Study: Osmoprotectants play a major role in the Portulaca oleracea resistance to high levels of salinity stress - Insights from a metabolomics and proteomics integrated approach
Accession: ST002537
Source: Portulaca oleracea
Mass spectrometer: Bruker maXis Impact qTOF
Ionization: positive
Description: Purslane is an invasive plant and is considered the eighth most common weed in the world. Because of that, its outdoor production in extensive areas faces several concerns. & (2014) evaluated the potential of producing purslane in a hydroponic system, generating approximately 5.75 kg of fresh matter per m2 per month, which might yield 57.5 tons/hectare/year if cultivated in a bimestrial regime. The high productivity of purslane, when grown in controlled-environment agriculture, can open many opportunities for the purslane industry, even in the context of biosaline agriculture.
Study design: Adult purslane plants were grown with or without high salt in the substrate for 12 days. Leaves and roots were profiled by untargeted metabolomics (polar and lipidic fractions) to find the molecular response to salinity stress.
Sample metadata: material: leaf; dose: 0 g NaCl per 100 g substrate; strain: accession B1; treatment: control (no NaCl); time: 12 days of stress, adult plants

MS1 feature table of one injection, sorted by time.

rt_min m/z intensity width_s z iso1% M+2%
16.59 195.1 2.1e3 22 - - -
16.59 531.4 1.4e3 3 - - -
16.60 452.4 1.8e3 7 - - -
16.60 496.4 1.8e3 5 - - -
16.60 325.3 1.7e3 4 - - -
16.60 501.4 1.5e3 16 - - -
16.61 259.2 3.0e3 6 - - -
16.61 241.2 2.1e3 7 - - -
16.61 391.3 1.6e3 7 - - -
16.62 596.5 1.9e3 13 - - -
16.62 270.3 1.6e3 6 - - -
16.62 239.1 1.5e3 7 - - -
16.62 289.1 1.4e3 3 - - -
16.62 783.5 1.2e3 4 - - -
16.62 98.5 1.1e3 3 - - -
16.63 372.3 1.9e3 6 - - -
16.63 147.1 1.8e3 7 - - -
16.63 129.1 1.5e3 9 - - -
16.63 752.0 1.5e3 8 - - -
16.63 601.5 1.4e3 3 - - -
16.64 413.3 2.9e3 2 - - -
16.64 540.4 1.6e3 6 - - -
16.65 301.1 1.3e3 5 - - -
16.66 754.5 1.9e3 4 - - -
16.66 552.5 1.4e3 6 - - -
16.66 385.3 1.5e3 4 - - -
16.67 557.4 1.5e3 7 - - -
16.68 98.0 1.7e3 3 - - -
16.69 306.1 2.4e3 11 - - -
16.69 473.2 1.7e3 7 - - -
16.69 496.3 1.7e3 9 - - -
16.69 160.0 1.8e3 4 - - -
16.70 99.5 1.4e3 3 - - -
16.70 394.3 2.4e3 12 - - -
16.70 211.0 1.6e3 4 - - -
16.71 324.2 2.3e3 9 - - -
16.72 513.4 2.0e3 18 - - -
16.72 193.0 1.6e3 7 - - -
16.72 435.3 2.9e3 9 - - -
16.72 469.3 1.9e3 16 - - -
16.73 88.0 1.6e3 9 - - -
16.76 158.2 2.1e3 5 - - -
16.76 425.4 1.6e3 12 - - -
16.76 245.1 1.4e3 2 - - -
16.77 665.0 2.4e3 22 - - -
16.77 160.0 1.6e3 3 - - -
16.77 751.5 1.7e3 11 - - -
16.77 289.1 1.3e3 5 - - -
16.77 150.1 1.3e3 4 - - -
16.78 469.4 1.7e3 5 - - -
16.79 338.3 1.5e3 5 - - -
16.80 754.5 1.1e3 3 - - -
16.80 162.0 1.5e3 15 - - -
16.81 783.5 1.5e3 3 - - -
16.81 494.6 1.3e3 2 - - -
16.81 606.9 2.2e3 15 - - -
16.81 385.3 1.3e3 4 - - -
16.83 606.4 3.2e3 14 - - -
16.83 99.5 1.7e3 8 - - -
16.84 349.2 1.9e3 84 - - -
16.84 477.8 1.2e3 3 - - -
16.85 144.0 1.9e3 19 - - -
16.85 668.0 1.3e3 7 - - -
16.85 88.0 1.3e3 1 - - -
16.86 551.6 1.1e3 3 - - -
16.87 609.4 3.1e3 24 - - -
16.87 482.4 1.2e3 2 - - -
16.87 584.5 1.5e3 3 - - -
16.89 539.3 2.1e3 3 - - -
16.89 667.5 2.6e3 33 - - -
16.89 524.3 1.5e3 4 - - -
16.89 754.5 1.1e3 4 - - -
16.90 385.2 1.4e3 5 - - -
16.90 540.4 1.4e3 3 - - -
16.91 367.1 2.0e3 7 - - -
16.91 339.3 1.6e3 25 - - -
16.91 756.5 1.4e3 5 - - -
16.91 439.2 2.6e3 6 - - -
16.92 301.1 1.8e3 13 - - -
16.92 589.4 1.4e3 4 - - -
16.92 611.9 2.7e3 8 - - -
16.92 122.1 1.9e3 6 - - -
16.93 147.0 3.1e3 15 - - -
16.93 669.9 2.6e3 6 - - -
16.93 545.4 2.5e3 5 - - -
16.93 785.5 1.8e3 4 - - -
16.93 372.2 1.7e3 6 - - -
16.93 458.4 1.6e3 6 - - -
16.93 670.4 1.3e3 3 - - -
16.94 501.4 3.1e3 6 1 39 -
16.94 81.0 3.0e3 8 - - -
16.94 294.9 1.6e3 3 - - -
16.94 172.1 1.9e3 11 - - -
16.94 626.4 1.7e3 4 - - -
16.94 357.1 1.5e3 6 - - -
16.94 135.0 1.2e3 2 - - -
16.95 362.9 2.8e3 4 - - -
16.95 430.9 1.9e3 3 - - -
16.95 814.5 1.2e3 3 - - -
16.95 217.1 3.0e3 11 - - -
16.95 305.1 2.4e3 15 - - -
16.95 507.1 1.8e3 5 - - -
16.96 514.9 1.5e3 3 - - -
16.96 455.1 2.3e3 12 - - -
16.96 677.4 1.9e3 5 - - -
16.97 446.9 3.0e3 6 - - -
16.97 754.0 1.4e3 3 - - -
16.97 310.9 2.7e3 6 - - -
16.97 409.3 2.0e3 3 - - -
16.98 385.3 3.1e3 5 - - -
16.98 232.9 2.1e3 7 - - -
16.98 245.0 1.6e3 11 - - -
16.99 530.8 1.9e3 5 - - -
16.99 393.3 1.8e3 6 - - -
16.99 677.9 1.5e3 5 - - -
16.99 598.8 1.4e3 2 - - -
16.99 614.8 1.3e3 2 - - -
17.00 150.1 1.7e3 6 - - -
17.00 754.5 1.4e3 3 - - -
17.00 609.9 1.3e3 3 - - -
17.00 326.9 2.8e3 7 - - -
17.00 619.4 2.3e3 8 - - -
17.00 619.9 2.2e3 4 - - -
17.00 412.8 1.2e3 3 - - -
17.01 409.3 1.9e3 3 - - -
17.01 675.4 1.9e3 5 - - -
17.01 222.8 1.8e3 6 - - -
17.01 585.4 3.1e3 8 - - -
17.01 232.1 2.1e3 4 - - -
17.02 342.9 3.0e3 5 - - -
17.02 546.8 1.9e3 5 - - -
17.02 562.8 1.8e3 3 - - -
17.02 291.9 1.5e3 3 - - -
17.02 783.5 1.3e3 4 - - -
17.02 783.0 1.6e3 22 - - -
17.02 471.1 1.5e3 5 - - -
17.02 304.3 1.4e3 3 - - -
17.03 494.8 3.2e3 4 - - -
17.03 112.9 2.7e3 8 - - -
17.03 485.3 2.3e3 9 - - -
17.03 104.1 1.4e3 2 - - -
17.03 630.8 1.4e3 2 - - -
17.04 290.8 3.1e3 4 - - -
17.04 616.9 2.9e3 6 - - -
17.04 674.9 2.6e3 7 - - -
17.04 551.6 1.9e3 10 - - -
17.04 510.8 1.8e3 2 - - -
17.04 521.8 1.7e3 4 - - -
17.04 586.4 1.5e3 3 - - -
17.04 276.9 3.0e3 6 - - -
17.04 248.9 2.7e3 7 - - -
17.04 358.8 2.3e3 3 - - -
17.04 266.8 2.3e3 4 - - -
17.04 383.2 1.5e3 12 - - -
17.04 179.1 1.5e3 2 - - -
17.05 265.1 2.3e3 4 - - -
17.05 114.9 1.5e3 2 - - -
17.05 606.9 2.5e3 4 - - -
17.05 341.2 2.5e3 7 - - -
17.05 665.0 2.4e3 6 - - -
17.06 494.6 2.2e3 13 - - -
17.06 368.4 3.0e3 9 - - -
17.06 780.6 1.6e3 3 - - -
17.06 229.2 1.4e3 2 - - -
17.06 751.5 1.4e3 3 - - -
17.06 389.0 1.3e3 2 - - -
17.07 343.1 2.9e3 2 - - -
17.07 422.3 2.6e3 3 - - -
17.07 327.1 2.3e3 3 - - -
17.07 195.1 1.8e3 6 - - -
17.07 621.5 1.8e3 2 - - -
17.07 399.3 1.6e3 3 - - -
17.07 246.1 2.8e3 2 - - -
17.07 406.3 2.6e3 3 - - -
17.09 531.9 3.1e3 2 - - -
17.09 121.0 2.5e3 4 - - -
17.09 244.9 2.0e3 2 - - -
17.09 212.1 1.9e3 2 - - -
17.10 108.0 3.0e3 3 - - -
17.10 286.9 3.0e3 2 - - -
17.10 334.9 2.9e3 1 - - -
17.10 313.9 2.5e3 2 - - -
17.10 222.1 2.4e3 3 - - -
17.10 205.0 2.3e3 2 - - -
17.10 265.9 2.2e3 1 - - -
17.10 295.9 2.1e3 10 - - -
17.10 204.0 2.1e3 6 - - -
17.10 232.9 1.9e3 1 - - -
17.10 165.0 1.8e3 3 - - -
17.10 159.9 1.6e3 6 - - -
17.10 85.0 2.9e3 2 - - -
17.10 94.0 2.9e3 3 - - -
17.10 307.9 2.7e3 3 - - -
17.10 331.9 2.7e3 2 - - -
17.10 306.9 2.7e3 2 - - -
17.10 118.5 2.6e3 4 - - -
17.10 92.9 2.4e3 3 - - -
17.10 273.9 1.9e3 3 - - -
17.10 336.9 1.4e3 2 - - -
17.11 78.5 3.0e3 3 - - -
